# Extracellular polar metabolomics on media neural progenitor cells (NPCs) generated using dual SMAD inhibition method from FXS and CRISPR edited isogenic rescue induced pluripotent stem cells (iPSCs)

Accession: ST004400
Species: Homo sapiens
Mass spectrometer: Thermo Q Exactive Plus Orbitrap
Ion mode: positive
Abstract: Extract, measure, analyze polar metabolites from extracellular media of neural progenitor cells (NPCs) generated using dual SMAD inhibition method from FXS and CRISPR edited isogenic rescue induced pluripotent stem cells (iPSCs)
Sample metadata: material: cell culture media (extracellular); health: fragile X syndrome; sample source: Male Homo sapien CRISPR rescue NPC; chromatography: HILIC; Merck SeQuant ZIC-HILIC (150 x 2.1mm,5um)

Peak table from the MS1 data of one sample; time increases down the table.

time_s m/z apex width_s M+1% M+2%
730 278.995 5.7e4 78 - -
730 155.982 4.5e4 39 - -
730 173.176 3.7e4 6 - -
730 140.021 3.5e4 9 - -
730 146.137 3.3e4 13 - -
733 335.944 5.8e4 69 - -
733 122.077 4.2e4 36 - -
733 150.055 3.9e4 17 - -
733 131.129 3.0e4 9 - -
735 201.160 4.0e4 13 - -
735 164.070 3.5e4 12 - -
735 192.170 3.5e4 25 - -
736 127.050 4.3e4 22 - -
738 115.095 5.1e4 75 - -
738 163.144 4.4e4 52 - -
738 179.139 3.9e4 20 - -
738 177.095 2.8e4 9 - -
739 273.142 9.2e4 19 - -
739 198.079 4.5e4 32 - -
739 168.138 4.1e4 51 - -
740 131.085 3.7e5 243 - -
743 251.149 8.1e4 13 - -
745 147.105 8.5e4 16 - -
745 252.157 7.1e4 20 - -
745 358.218 6.9e4 27 - -
745 216.123 6.9e4 23 - -
745 385.028 6.4e4 23 - -
745 188.092 6.2e4 84 - -
746 126.103 4.2e5 10 - -
746 234.133 3.8e5 19 14 -
746 215.139 3.2e5 17 - -
746 198.112 2.1e5 20 - -
746 225.144 7.7e4 49 - -
746 328.207 6.4e4 17 - -
748 101.108 1.4e5 25 - -
748 250.176 1.0e5 30 - -
748 192.080 6.5e4 16 - -
748 521.234 6.4e4 12 - -
748 147.055 5.5e4 17 - -
748 172.112 4.8e4 117 - -
